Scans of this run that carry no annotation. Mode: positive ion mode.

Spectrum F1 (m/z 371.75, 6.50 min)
M/Z:
323.81,117.90,371.76,324.81,311.83,371.79,121.88,144.77,291.83,259.42,257.17,104.90,140.02,134.90,196.18,309.74,127.86,195.69,326.39,371.57,136.92,144.87
norm. int.:
100,35,33,27,19,15,15,11,11,11,11,10,10,10,9,9,9,9,9,9,8,8

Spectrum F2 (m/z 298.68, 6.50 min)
M/Z:
138.31,103.94,118.73,111.34,157.94,185.93,138.65,210.64,136.71,145.07,191.79,258.70,142.86,77.92,157.28,219.74,254.59,129.32,194.60,298.54,139.46,198.66
norm. int.:
100,74,67,64,54,54,49,49,48,47,46,45,44,43,43,42,42,41,41,41,39,38

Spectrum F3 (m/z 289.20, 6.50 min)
M/Z:
166.28,157.28,240.61,138.31,158.68,210.63,157.31,269.23,161.74,133.31,251.52,254.60,103.94,211.57,256.86,158.74,269.73,148.30,156.27,218.58,271.22,165.80
norm. int.:
100,90,58,51,50,49,49,42,41,40,40,40,38,38,38,37,37,37,37,37,37,35

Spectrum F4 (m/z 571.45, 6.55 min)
M/Z:
183.78,510.45,444.56,382.50,146.75,132.89,481.98,104.28,184.83,98.83,454.09,152.33,120.77,527.47,92.38,430.49,389.64,503.54,485.46,172.76,300.40,313.74
norm. int.:
100,35,30,29,27,26,25,23,23,23,22,21,20,20,20,20,19,19,19,18,18,18

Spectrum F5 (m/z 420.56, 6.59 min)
M/Z:
418.61,220.70,355.81,107.41,325.82,367.28,420.54,278.61,89.57,280.16,105.53,260.61,274.21,214.57,292.42,161.87,340.71,353.14,185.71,202.78,338.60,370.79
norm. int.:
100,99,65,61,54,54,51,49,47,46,46,45,41,40,40,39,39,39,38,38,38,38

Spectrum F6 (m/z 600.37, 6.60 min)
M/Z:
340.76,341.76,154.76,183.78,355.67,357.79,417.50,220.18,232.76,260.61,132.89,106.69,272.72,364.75,326.82,214.80,134.90,220.80,323.77,328.64,362.59,429.63
norm. int.:
100,36,34,30,23,23,22,21,20,20,19,19,19,19,18,17,17,17,17,17,17,17

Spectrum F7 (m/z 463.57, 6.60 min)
M/Z:
293.84,326.76,167.81,195.76,291.84,177.78,152.79,311.82,206.00,152.81,234.75,178.66,382.58,398.50,418.49,419.34,336.71,136.71,280.21,310.81,323.28,196.77
norm. int.:
100,59,45,39,37,35,28,28,25,24,24,24,24,24,23,23,22,22,22,22,22,21

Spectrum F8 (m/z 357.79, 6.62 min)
M/Z:
357.79,67.22,194.21,301.82,81.49,129.88,251.02,209.80,172.67,230.75,148.89,303.95,105.92,311.42,323.62,53.58,142.77,320.48,222.75,136.71,259.76,311.83
norm. int.:
100,47,39,39,36,36,34,33,32,32,31,31,30,30,30,29,29,29,28,27,26,26

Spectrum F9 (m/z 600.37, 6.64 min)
M/Z:
340.76,341.76,472.50,220.85,98.83,596.50,178.82,340.80,114.89,289.71,293.73,255.86,578.16,154.69,247.07,512.31,597.38,172.86,401.50,537.42,154.76,243.68
norm. int.:
100,20,15,14,11,11,10,10,10,10,10,10,10,9,9,9,9,9,9,9,9,9

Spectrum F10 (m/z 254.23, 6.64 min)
M/Z:
118.73,233.05,252.55,177.72,199.75,216.58,199.61,134.90,142.86,176.61,234.57,140.27,134.72,158.77,210.63,182.70,148.82,213.33,170.77,254.53,176.20,150.91
norm. int.:
100,62,62,58,52,52,51,49,49,46,46,45,43,43,42,41,39,39,38,37,36,33

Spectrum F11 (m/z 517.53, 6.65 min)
M/Z:
103.94,458.55,459.55,283.18,517.58,184.79,145.77,515.57,500.64,183.78,298.20,108.93,192.47,360.58,374.58,288.66,120.77,257.77,262.71,364.55,422.15,195.69
norm. int.:
100,90,79,33,30,28,28,27,26,25,25,25,24,23,23,23,22,21,21,21,21,21

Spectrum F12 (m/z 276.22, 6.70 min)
M/Z:
234.57,273.83,235.58,157.29,171.79,248.55,120.32,164.68,175.71,179.67,148.78,171.73,253.68,162.68,216.59,110.90,116.80,208.74,254.71,234.78,98.92,172.85
norm. int.:
100,46,28,28,27,27,27,27,27,27,26,26,26,26,26,25,24,24,24,23,22,22

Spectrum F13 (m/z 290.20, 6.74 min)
M/Z:
148.29,276.73,61.21,157.29,154.70,166.30,215.56,162.69,179.70,276.23,267.24,96.84,101.79,166.28,164.80,196.66,140.30,120.32,163.72,238.76,242.86,183.78
norm. int.:
100,64,62,61,59,58,54,53,53,51,50,48,48,47,45,44,43,42,42,41,40,38

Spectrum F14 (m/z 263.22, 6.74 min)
M/Z:
136.71,174.66,174.70,132.89,134.74,187.04,193.66,199.89,182.67,164.95,247.06,171.86,196.66,68.30,247.54,154.70,178.84,118.73,210.63,260.72,240.76,226.56
norm. int.:
100,56,55,45,43,43,39,39,38,37,37,36,36,35,35,33,32,31,31,31,31,29

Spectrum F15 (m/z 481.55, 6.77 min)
M/Z:
340.75,103.94,292.86,341.76,192.65,396.53,397.11,94.93,195.76,160.84,176.89,170.21,120.90,150.87,398.44,193.75,479.48,149.83,113.91,199.88,261.53,347.57
norm. int.:
100,60,43,41,40,38,38,37,37,36,36,35,34,34,34,33,33,33,32,32,32,32

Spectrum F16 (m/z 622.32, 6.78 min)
M/Z:
622.32,282.56,340.76,442.54,460.53,202.73,264.59,443.55,380.69,341.76,356.48,604.34,605.34,444.54,622.40,403.59,618.45,183.78,100.45,364.60,322.62,250.71
norm. int.:
100,65,54,35,34,17,17,16,15,9,9,9,7,7,7,7,7,7,6,6,6,6

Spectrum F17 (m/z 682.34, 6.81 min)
M/Z:
682.34,680.44,72.88,541.65,231.19,212.79,523.45,678.33,356.58,49.76,257.81,634.22,635.96,300.67,599.53,614.21,326.67,663.73,179.75,311.23,400.51,124.90
norm. int.:
100,26,25,24,20,19,19,17,17,16,16,15,15,15,15,15,15,15,14,14,14,14

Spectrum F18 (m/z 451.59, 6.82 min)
M/Z:
279.85,431.62,271.28,123.86,297.82,308.68,367.83,178.79,194.74,132.78,192.80,366.61,96.16,173.87,175.26,181.76,196.76,278.67,312.77,330.67,159.83,246.24
norm. int.:
100,60,53,52,43,43,43,42,41,40,40,40,39,39,39,39,39,39,39,38,37,37

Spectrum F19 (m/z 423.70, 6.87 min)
M/Z:
423.70,298.63,308.67,314.69,195.64,277.82,247.75,249.75,384.57,82.94,158.86,174.70,352.06,113.93,240.53,296.70,418.46,112.92,157.29,362.62,162.85,138.31
norm. int.:
100,28,28,28,26,26,26,26,26,25,25,25,25,24,24,24,24,24,24,24,23,23

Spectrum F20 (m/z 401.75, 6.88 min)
M/Z:
339.81,401.75,292.60,297.83,358.30,195.78,221.81,103.94,156.68,138.31,77.93,399.73,398.67,111.26,156.81,268.46,236.73,201.80,313.84,339.71,127.02,274.77
norm. int.:
100,98,23,22,21,20,20,19,19,18,17,17,17,17,17,17,16,16,16,16,16,16

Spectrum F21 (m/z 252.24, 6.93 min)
M/Z:
136.71,234.56,185.62,164.74,187.71,124.90,218.58,192.64,148.86,172.67,82.77,174.66,225.60,252.55,216.58,154.69,161.80,210.71,212.65,237.90,160.88,249.75
norm. int.:
100,71,58,55,55,54,52,51,49,48,47,45,45,45,39,38,37,37,37,37,35,29

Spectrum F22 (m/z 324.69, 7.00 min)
M/Z:
183.78,210.64,185.93,189.63,276.58,144.30,118.89,130.83,166.28,292.92,130.87,208.10,276.51,120.32,195.66,241.62,244.59,136.72,142.86,169.23,94.93,68.19
norm. int.:
100,99,51,49,47,46,43,41,39,39,38,37,36,34,34,34,34,33,32,32,31,30

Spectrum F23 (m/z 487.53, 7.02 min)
M/Z:
444.55,176.71,445.55,145.77,364.72,311.82,194.69,446.55,460.50,192.78,120.77,426.57,440.59,62.49,290.47,115.85,445.62,190.65,334.15,51.84,113.36,260.69
norm. int.:
100,49,23,14,13,11,10,7,7,7,6,6,6,6,6,6,6,6,6,6,6,6

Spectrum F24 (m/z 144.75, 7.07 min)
M/Z:
121.77,131.75,116.74,121.82,105.79,134.72,97.25,104.84,124.78,132.75,144.75,123.77,103.79
norm. int.:
100,88,50,41,38,37,36,35,35,32,31,28,27

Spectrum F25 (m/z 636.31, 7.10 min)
M/Z:
634.35,282.56,589.39,636.30,636.33,103.94,456.53,354.75,580.31,356.49,336.48,542.43,264.58,524.34,86.99,140.74,491.56,312.72,391.57,448.73,179.78,308.98
norm. int.:
100,66,57,55,53,44,38,34,29,29,28,28,27,25,25,23,23,22,22,21,20,20

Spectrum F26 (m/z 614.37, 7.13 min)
M/Z:
354.75,154.76,209.80,356.76,152.85,355.75,90.71,326.28,103.94,244.74,376.00,232.79,53.23,164.70,183.77,223.79,336.65,352.33,172.82,160.84,287.72,429.32
norm. int.:
100,45,37,35,32,32,31,30,30,29,29,28,27,27,26,26,26,26,26,25,25,25

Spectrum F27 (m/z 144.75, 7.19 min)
M/Z:
131.75,121.77,130.85
norm. int.:
100,88,38

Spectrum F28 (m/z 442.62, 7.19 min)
M/Z:
442.63,209.22,202.87,102.93,199.68,193.81,198.85,387.23,292.99,342.65,331.61,366.62,276.75,342.33,205.73,214.59,382.21,55.24,314.80,382.76,334.65,369.64
norm. int.:
100,35,31,29,28,27,27,27,25,25,24,23,22,22,22,22,22,21,21,20,19,19

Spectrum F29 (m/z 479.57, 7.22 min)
M/Z:
307.84,108.92,362.60,258.07,292.67,417.40,325.82,476.58,416.64,191.53,354.75,333.58,340.41,96.18,180.83,409.68,307.65,354.64,178.62,426.63,290.70,300.70
norm. int.:
100,52,52,51,51,50,49,49,48,47,47,45,45,44,43,43,42,42,41,40,39,39

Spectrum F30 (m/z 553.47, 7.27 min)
M/Z:
368.75,448.59,551.51,369.74,553.48,550.39,366.72,368.80,154.77,279.63,549.42,447.04,488.32,226.60,436.19,105.89,140.90,255.60,381.71,255.85,259.63,295.83
norm. int.:
100,70,55,53,53,41,40,39,35,34,34,33,33,32,32,32,32,31,31,31,31,31

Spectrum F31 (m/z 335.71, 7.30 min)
M/Z:
223.77,151.86,335.71,224.77,194.77,104.91,280.74,225.77,312.43,147.30,153.73,167.83,252.46,308.68,118.75,124.68,274.68,290.69,111.85,155.14,214.70,235.28
norm. int.:
100,24,21,18,17,14,14,14,14,13,13,13,13,13,12,12,12,12,12,12,12,12

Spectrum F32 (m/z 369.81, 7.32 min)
M/Z:
369.81,282.40,367.84,128.87,239.55,173.90,335.83,146.85,164.65,210.72,253.87,141.82,268.28,284.67,173.93,187.83,214.66,232.51,367.62,126.87,158.67,173.68
norm. int.:
100,19,18,16,16,16,16,15,14,14,14,14,14,14,13,12,12,12,12,12,12,12

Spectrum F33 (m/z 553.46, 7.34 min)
M/Z:
183.78,368.74,369.75,103.94,381.72,551.41,551.51,220.73,94.93,331.62,468.61,550.38,288.46,407.03,304.56,172.75,266.72,278.81,439.53,427.28,87.04,346.63
norm. int.:
100,73,64,53,39,38,36,32,32,32,32,31,30,28,28,27,27,26,26,26,24,24

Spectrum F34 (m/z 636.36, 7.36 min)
M/Z:
636.36,580.31,482.51,524.33,188.86,636.28,633.52,273.72,336.50,634.35,304.68,286.18,292.85,213.68,482.54,537.36,258.71,264.73,95.30,78.45,290.66,322.93
norm. int.:
100,48,33,32,30,23,22,21,21,21,20,20,19,18,18,18,17,17,17,16,16,16

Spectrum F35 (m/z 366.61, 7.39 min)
M/Z:
366.60,226.69,266.77,133.81,265.91,121.88,160.87,210.69,113.33,130.79,92.92,120.91,186.77,323.81,99.26,253.88,98.82,182.82,255.89,94.94,157.50,163.01
norm. int.:
100,95,94,92,92,86,84,84,78,77,75,75,73,73,72,72,70,70,70,69,69,69

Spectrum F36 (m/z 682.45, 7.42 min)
M/Z:
352.70,353.70,680.44,350.66,541.63,543.64,300.75,542.62,103.94,352.36,121.91,202.80,350.69,172.29,349.76,351.67,367.60,408.88,534.37,680.32,105.89,527.47
norm. int.:
100,39,27,24,19,16,14,13,13,13,12,12,12,12,12,12,12,12,12,12,11,11

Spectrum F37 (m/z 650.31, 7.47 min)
M/Z:
650.30,346.64,368.75,369.71,264.58,524.13,347.65,136.92,194.82,265.60,325.69,632.34,182.81,195.33,349.19,382.60,321.76,648.34,358.01,374.63,417.53,227.75
norm. int.:
100,62,39,33,32,25,25,24,24,23,23,22,22,22,22,22,21,21,21,21,21,20

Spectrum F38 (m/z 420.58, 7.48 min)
M/Z:
420.58,152.81,140.80,141.83,172.68,122.84,159.72,414.48,312.70,366.62,324.63,194.64,142.88,219.60,226.59,306.62,260.70,145.70,190.77,225.63,193.72,259.76
norm. int.:
100,68,43,43,42,41,41,40,40,40,39,38,37,37,37,37,36,35,35,35,34,34

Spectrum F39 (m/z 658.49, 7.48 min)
M/Z:
519.67,501.69,658.24,520.67,502.69,279.82,263.84,521.68,322.66,353.77,556.36,322.75,319.79,240.53,124.93,465.44,326.63,443.75,612.47,263.86,356.63,402.76
norm. int.:
100,57,37,26,21,20,16,12,12,12,11,10,10,10,10,10,9,9,9,9,9,9

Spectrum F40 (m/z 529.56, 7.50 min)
M/Z:
227.87,529.56,228.87,172.74,115.36,318.68,321.59,335.62,529.62,168.28,366.61,370.14,195.78,356.58,478.46,191.81,388.67,132.89,340.84,116.88,227.90,333.57
norm. int.:
100,65,45,22,21,19,19,18,18,18,18,18,16,16,16,16,16,16,15,15,15,15

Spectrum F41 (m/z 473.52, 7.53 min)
M/Z:
361.57,237.76,201.80,295.93,470.55,192.68,205.67,354.67,219.78,375.64,414.60,430.14,304.67,141.84,281.66,473.57,264.71,182.78,219.75,331.69,221.78,226.72
norm. int.:
100,86,84,74,67,64,63,63,61,61,60,60,58,53,53,53,52,50,50,50,49,49

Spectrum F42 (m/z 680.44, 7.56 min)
M/Z:
352.70,183.78,541.63,368.70,678.33,526.47,680.45,161.77,353.71,310.76,409.58,680.37,143.79,350.69,542.63,352.61,543.64,311.64,162.89,281.71,366.61,348.59
norm. int.:
100,32,29,24,23,22,22,19,17,13,13,13,12,12,12,11,11,11,11,11,11,11

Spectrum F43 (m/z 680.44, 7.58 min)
M/Z:
680.32,352.70,680.44,161.77,678.32,543.62,541.62,334.69,367.64,306.72,294.66,559.60,569.48,178.42,434.57,542.55,183.78,316.42,332.71,405.28,525.45,348.67
norm. int.:
100,98,78,48,43,40,33,29,28,26,24,24,24,24,24,24,23,23,23,23,23,22

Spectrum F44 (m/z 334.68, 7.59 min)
M/Z:
223.77,224.77,194.77,331.68,50.38,326.15,199.85,202.85,47.91,129.32,195.78,212.00,334.64,161.30,292.71,45.44,100.59,136.88,172.45,125.22,150.88,181.83
norm. int.:
100,24,16,13,12,10,10,9,9,9,9,9,9,8,8,8,8,8,8,8,8,8

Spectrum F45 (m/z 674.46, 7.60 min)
M/Z:
519.67,521.69,263.85,280.81,366.61,502.70,501.70,279.70,535.68,420.58,348.68,521.98,279.81,203.86,334.59,134.87,327.73,342.62,156.85,290.15,298.59,377.57
norm. int.:
100,55,40,37,35,34,34,33,33,32,32,32,29,29,28,25,25,25,25,25,25,25

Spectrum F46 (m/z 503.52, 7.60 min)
M/Z:
501.52,243.84,503.53,443.59,112.07,419.35,468.36,122.85,336.48,236.77,391.60,499.66,304.68,500.54,153.76,158.86,187.82,387.62,411.73,282.71,300.66,411.62
norm. int.:
100,92,85,73,58,56,56,53,53,52,49,48,47,47,46,46,46,46,46,45,44,44

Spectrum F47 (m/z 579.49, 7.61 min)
M/Z:
183.77,372.61,575.44,350.62,359.48,222.78,196.82,234.73,575.41,208.75,320.68,576.50,206.76,219.75,273.54,299.66,515.94,373.61,412.56,461.99,232.79,263.71
norm. int.:
100,69,46,45,45,45,44,43,43,41,41,40,40,40,40,40,40,38,38,38,37,37

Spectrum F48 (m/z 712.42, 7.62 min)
M/Z:
557.64,573.60,324.75,183.78,712.35,377.73,574.60,338.74,412.00,325.76,89.73,373.43,378.69,561.45,264.83,160.84,374.45,412.96,440.49,559.86,555.62,319.72
norm. int.:
100,88,62,60,47,44,44,42,38,37,36,35,33,33,32,32,30,30,30,30,29,29

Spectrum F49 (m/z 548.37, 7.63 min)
M/Z:
183.78,548.37,103.94,528.37,234.76,532.32,454.27,56.54,546.35,284.79,490.50,414.78,487.52,540.01,324.74,546.42,357.16,88.38,110.87,445.05,424.70,432.19
norm. int.:
100,100,45,42,39,37,37,36,36,35,35,35,35,34,33,33,33,32,32,31,30,30

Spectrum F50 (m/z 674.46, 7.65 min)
M/Z:
519.67,279.81,366.60,540.28,342.64,368.65,368.71,519.62,501.70,520.67,500.74,492.73,502.69,518.51,323.72,311.83,496.38,200.63,359.66,367.60,444.28,219.79
norm. int.:
100,77,67,51,49,48,48,48,47,46,43,43,43,41,40,39,39,38,38,37,37,37

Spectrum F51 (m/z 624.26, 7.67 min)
M/Z:
624.27,368.70,537.39,538.40,620.38,565.35,539.40,622.43,318.67,606.29,116.91,154.77,624.33,206.96,621.40,622.30,239.72,111.65,230.79,450.50,536.40,565.12
norm. int.:
100,74,59,47,46,45,41,39,37,36,34,34,34,33,33,33,32,31,31,31,31,30

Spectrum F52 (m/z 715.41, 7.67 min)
M/Z:
573.60,574.61,324.75,338.74,539.62,139.82,283.83,377.68,557.63,274.82,116.90,553.56,273.82,325.75,522.07,713.86,147.87,399.49,166.84,575.59,577.61,405.21
norm. int.:
100,81,76,71,67,54,51,48,47,43,41,41,39,36,36,36,34,34,33,33,33,32

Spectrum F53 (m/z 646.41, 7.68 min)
M/Z:
334.68,372.61,335.68,162.79,336.69,552.25,122.93,310.78,348.68,362.70,471.56,501.50,627.56,521.68,534.42,132.87,306.81,318.70,369.66,536.28,304.59,324.73
norm. int.:
100,56,37,26,24,24,23,23,23,23,22,22,21,21,21,20,20,20,20,20,20,20

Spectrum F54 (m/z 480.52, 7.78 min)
M/Z:
354.63,480.49,366.58,199.88,200.88,222.24,431.47,129.92,477.52,183.77,316.46,162.87,144.82,372.61,258.67,367.58,186.80,235.74,355.59,368.60,388.26,222.83
norm. int.:
100,85,50,28,28,28,27,26,26,25,25,24,24,24,23,23,22,22,22,22,22,21

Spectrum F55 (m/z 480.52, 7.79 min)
M/Z:
480.52,354.66,355.65,366.60,292.42,267.83,148.86,199.88,477.65,190.84,223.82,280.74,102.93,162.74,175.86,205.80,369.62,176.81,264.88,183.78,324.36,192.50
norm. int.:
100,82,59,58,44,41,39,39,39,38,38,38,35,35,35,35,35,34,34,32,32,31

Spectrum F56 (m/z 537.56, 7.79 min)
M/Z:
537.56,183.78,103.94,251.73,354.54,103.95,180.83,295.14,458.50,134.79,131.16,157.29,226.59,122.88,124.80,167.81,399.36,537.60,218.82,47.40,537.45,207.81
norm. int.:
100,42,41,27,27,26,26,25,25,25,23,22,22,21,21,21,21,20,20,19,19,19

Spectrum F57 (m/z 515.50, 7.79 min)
M/Z:
515.51,265.71,201.79,158.87,234.76,248.74,309.92,456.59,276.67,367.63,174.86,268.65,282.81,212.74,401.53,476.61,268.56,106.78,265.73,357.67,376.58,512.54
norm. int.:
100,69,53,49,49,49,49,46,44,44,43,43,43,41,41,41,40,39,39,38,38,38

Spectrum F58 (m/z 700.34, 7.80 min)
M/Z:
658.23,659.23,420.58,372.61,363.68,697.32,366.61,541.61,181.80,639.44,696.15,338.75,557.63,423.87,427.24,98.74,292.45,346.56,378.68,183.78,294.72,660.23
norm. int.:
100,45,44,36,30,28,23,22,21,20,17,17,17,16,16,15,15,15,15,15,15,15

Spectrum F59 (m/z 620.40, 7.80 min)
M/Z:
620.39,334.68,562.45,618.39,534.50,335.68,336.57,534.43,560.44,284.72,543.50,232.74,391.60,155.79,268.74,478.63,527.49,618.53,114.89,248.67,337.56,125.91
norm. int.:
100,79,50,34,32,30,30,30,28,27,26,24,24,24,24,24,24,23,23,22,22,22

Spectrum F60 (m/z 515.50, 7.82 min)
M/Z:
442.60,122.92,265.71,230.88,515.50,60.50,173.49,180.76,397.18,512.38,195.71,201.81,140.74,306.78,343.65,178.79,352.68,405.39,195.69,261.62,236.70,360.63
norm. int.:
100,90,88,87,87,82,79,79,79,78,76,75,73,73,73,72,72,72,70,70,69,69

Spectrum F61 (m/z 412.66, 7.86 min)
M/Z:
412.67,368.62,387.59,369.62,386.60,130.88,266.75,331.98,252.79,306.71,310.68,122.88,100.90,167.77,140.76,96.95,140.83,370.64,166.82,316.69,108.92,47.71
norm. int.:
100,27,25,23,18,18,17,16,16,16,16,15,15,14,14,14,14,14,13,13,13,13

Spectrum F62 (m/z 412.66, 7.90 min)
M/Z:
412.66,368.62,165.70,118.85,220.25,238.19,380.76,238.69,245.84,134.41,194.79,236.73,329.40,162.73,162.77,183.78,227.87,272.68,320.62,126.88,142.92,216.84
norm. int.:
100,85,39,33,31,29,28,28,28,27,27,26,25,25,25,25,25,25,25,24,23,23

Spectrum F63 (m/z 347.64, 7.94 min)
M/Z:
334.62,218.83,178.86,316.65,219.82,116.90,73.42,228.61,143.83,242.68,275.14,301.63,274.69,98.81,314.62,347.64,185.78,174.86,224.30,252.72,258.76,322.69
norm. int.:
100,99,73,48,42,35,31,29,29,29,28,28,28,27,27,27,27,26,26,26,26,25

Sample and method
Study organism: Bryozoans and Tunicates
Instrument: maXis
Preparation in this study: Extracted with ethyl acetate and methanol; UPLC-MS/MS on a Bruker maXis qTOF.
Study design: Benthic interaction samples (mostly bryozoans and tunicates) were collected from ARMS plates in Moorea.
This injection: extract: ethyl acetate and methanol; method: UPLC-MS/MS qTOF maXis; setting: ARMS plates, Moorea, Pacific Ocean
Project: Moorea Interactions 2014 UPLC-MS/MS qTOF Maxis
MassIVE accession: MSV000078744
